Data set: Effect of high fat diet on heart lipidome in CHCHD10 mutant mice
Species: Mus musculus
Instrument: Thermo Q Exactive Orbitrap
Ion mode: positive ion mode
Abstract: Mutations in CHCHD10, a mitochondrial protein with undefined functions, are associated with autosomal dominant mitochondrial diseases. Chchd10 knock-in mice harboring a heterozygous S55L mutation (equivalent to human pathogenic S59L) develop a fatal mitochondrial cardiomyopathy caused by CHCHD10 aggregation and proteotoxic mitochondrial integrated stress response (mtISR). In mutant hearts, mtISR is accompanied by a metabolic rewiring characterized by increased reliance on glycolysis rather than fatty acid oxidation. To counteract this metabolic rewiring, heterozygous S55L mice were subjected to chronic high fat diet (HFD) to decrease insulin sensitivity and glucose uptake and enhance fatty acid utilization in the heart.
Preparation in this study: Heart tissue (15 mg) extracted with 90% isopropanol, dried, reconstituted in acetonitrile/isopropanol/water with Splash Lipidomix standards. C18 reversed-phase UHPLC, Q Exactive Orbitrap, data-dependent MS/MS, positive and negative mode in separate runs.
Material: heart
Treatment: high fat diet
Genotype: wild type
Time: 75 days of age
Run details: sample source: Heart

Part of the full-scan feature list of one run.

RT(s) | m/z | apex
397 | 601.334 | 1.0e7
399 | 714.467 | 7.1e6
402 | 654.331 | 5.8e7
402 | 637.304 | 5.1e7
402 | 682.362 | 2.9e7
402 | 738.424 | 9.7e6
402 | 675.260 | 7.6e6
403 | 426.357 | 1.3e7
406 | 506.360 | 9.4e6
407 | 482.360 | 1.2e7
408 | 510.355 | 1.8e7
408 | 452.373 | 1.2e7
415 | 438.298 | 3.0e7
420 | 428.373 | 2.7e7
425 | 454.389 | 4.1e7
425 | 464.313 | 1.8e7
428 | 298.346 | 1.5e7
431 | 524.371 | 3.3e7
431 | 284.331 | 9.5e6
439 | 480.405 | 1.1e7
439 | 472.399 | 7.5e6
448 | 524.404 | 8.1e6
450 | 524.371 | 2.2e9
450 | 1047.732 | 2.3e8
450 | 1069.714 | 4.4e7
454 | 546.352 | 7.8e7
454 | 562.326 | 2.4e7
455 | 550.386 | 9.0e6
466 | 740.550 | 8.6e6
469 | 482.324 | 2.7e8
469 | 963.639 | 5.2e7
469 | 985.621 | 1.4e7
469 | 464.313 | 7.8e6
470 | 504.305 | 2.9e7
470 | 520.280 | 8.2e6
476 | 696.525 | 1.2e7
484 | 652.499 | 1.3e7
495 | 608.473 | 1.1e7
504 | 885.367 | 1.3e7
504 | 902.394 | 1.1e7
506 | 564.446 | 9.7e6
510 | 466.329 | 3.7e7
510 | 456.404 | 2.5e7
510 | 482.420 | 1.7e7
510 | 488.311 | 7.7e6
640 | 354.409 | 8.1e6
748 | 338.341 | 5.8e7
748 | 675.675 | 2.2e7
761 | 828.552 | 9.4e6
783 | 878.568 | 1.2e7
795 | 804.552 | 1.2e7
812 | 778.536 | 1.6e7
819 | 780.551 | 2.0e7
821 | 854.567 | 4.9e7
836 | 804.552 | 2.5e7
851 | 701.557 | 1.5e7
851 | 754.536 | 1.5e7
853 | 852.548 | 8.4e7
854 | 830.567 | 1.9e9
854 | 868.522 | 2.0e7
865 | 780.551 | 4.1e7
865 | 876.557 | 1.4e7
865 | 599.502 | 1.4e7
865 | 859.529 | 7.3e6
866 | 881.512 | 8.3e6
873 | 902.573 | 2.2e7
873 | 625.518 | 1.8e7
873 | 885.546 | 8.8e6
874 | 804.552 | 3.1e7
874 | 907.528 | 1.3e7
875 | 762.505 | 9.6e6
876 | 730.536 | 4.1e7
888 | 792.552 | 2.1e7
890 | 856.582 | 2.4e7
895 | 806.567 | 1.1e9
895 | 828.548 | 6.0e7
895 | 844.522 | 1.4e7
898 | 601.518 | 7.8e6
898 | 878.572 | 7.7e6
902 | 854.564 | 8.7e6
903 | 832.582 | 1.8e8
903 | 818.566 | 1.2e7
904 | 788.521 | 1.7e8
904 | 756.552 | 7.3e7
904 | 780.552 | 3.8e7
908 | 810.501 | 2.3e7
909 | 689.558 | 3.6e7
919 | 856.583 | 1.2e7
921 | 804.549 | 4.3e7
921 | 814.572 | 1.1e7
921 | 820.523 | 1.0e7
923 | 782.568 | 7.4e8
923 | 847.601 | 1.1e7
924 | 570.546 | 1.9e7
924 | 852.556 | 8.5e6
929 | 768.553 | 1.6e7
931 | 882.598 | 9.2e6
932 | 575.502 | 3.2e7
932 | 764.543 | 2.1e7
932 | 747.516 | 8.6e6
933 | 769.498 | 1.4e7
933 | 719.568 | 1.2e7
935 | 531.407 | 1.3e7
942 | 794.567 | 1.7e7
944 | 1181.750 | 7.5e6
945 | 764.521 | 5.3e7
945 | 786.503 | 9.7e6
946 | 755.555 | 3.2e7
946 | 858.598 | 1.8e7
947 | 756.554 | 4.8e7
951 | 854.564 | 2.1e7
952 | 744.552 | 1.7e7
952 | 790.537 | 1.6e7
952 | 835.592 | 1.3e7
954 | 828.549 | 5.5e7
954 | 844.524 | 1.1e7
961 | 806.568 | 7.1e9
964 | 806.444 | 7.3e6
965 | 759.587 | 1.7e7
966 | 570.546 | 3.2e7
969 | 770.567 | 1.0e7
970 | 832.582 | 7.1e8
970 | 928.589 | 2.1e7
972 | 740.521 | 2.6e7
972 | 651.534 | 1.4e7
972 | 911.560 | 8.2e6
973 | 854.564 | 1.4e7
975 | 772.526 | 3.6e7
981 | 706.536 | 1.4e8
982 | 725.555 | 3.7e7
985 | 703.574 | 1.1e9
987 | 858.598 | 5.7e7
988 | 858.526 | 1.3e7
990 | 732.552 | 1.2e8
991 | 836.541 | 3.7e8
991 | 738.646 | 2.0e8
991 | 737.640 | 9.1e6
991 | 651.534 | 8.1e6
995 | 804.550 | 2.6e7
996 | 782.568 | 5.4e9
1003 | 887.563 | 1.9e8
1003 | 729.589 | 5.8e7
1003 | 909.543 | 8.1e6
1003 | 830.565 | 7.3e6
1004 | 808.583 | 2.7e9
1004 | 904.589 | 3.9e8
1004 | 627.534 | 3.8e8
1006 | 820.583 | 8.7e6
1007 | 764.521 | 1.1e9
1007 | 623.503 | 1.9e7
1008 | 930.604 | 1.4e7
1008 | 786.502 | 7.5e6
1010 | 834.598 | 1.3e8
1010 | 653.549 | 8.8e6
1013 | 790.537 | 8.6e8
1013 | 649.517 | 1.2e7
1013 | 748.526 | 9.9e6
1016 | 790.572 | 8.4e8
1016 | 780.551 | 1.6e7
1018 | 758.568 | 4.6e9
1021 | 758.511 | 1.6e7
1023 | 812.542 | 9.3e7
1023 | 603.534 | 4.9e7
1023 | 880.590 | 3.8e7
1023 | 863.563 | 2.1e7
1024 | 577.518 | 1.4e8
1024 | 816.588 | 1.1e8
1024 | 820.583 | 8.1e7
1024 | 766.558 | 6.7e7
1024 | 749.532 | 3.0e7
1024 | 860.615 | 7.7e6
1027 | 784.583 | 2.3e9
1028 | 838.557 | 2.9e7
1028 | 816.552 | 1.7e7
1032 | 796.581 | 1.4e7
1035 | 705.589 | 8.8e7
1037 | 792.588 | 6.5e8
1038 | 740.521 | 2.7e8
1041 | 788.545 | 2.2e7
1041 | 830.566 | 1.2e7
1042 | 808.583 | 1.6e9
1042 | 818.603 | 1.0e8
1042 | 603.534 | 3.7e7
1043 | 720.552 | 2.2e7
1044 | 766.537 | 6.0e8
1044 | 625.519 | 9.4e6
1046 | 753.612 | 3.7e8
1047 | 834.599 | 1.6e8
1047 | 717.589 | 5.8e7
1047 | 752.606 | 2.5e7
1049 | 792.554 | 3.8e7
1049 | 629.549 | 3.2e7
1049 | 906.605 | 3.0e7
1049 | 889.579 | 1.7e7
1050 | 766.573 | 8.3e8
1052 | 746.569 | 4.7e7
1053 | 804.587 | 8.7e6
1055 | 792.588 | 5.5e8
1055 | 796.583 | 1.7e8
1058 | 716.521 | 1.1e8
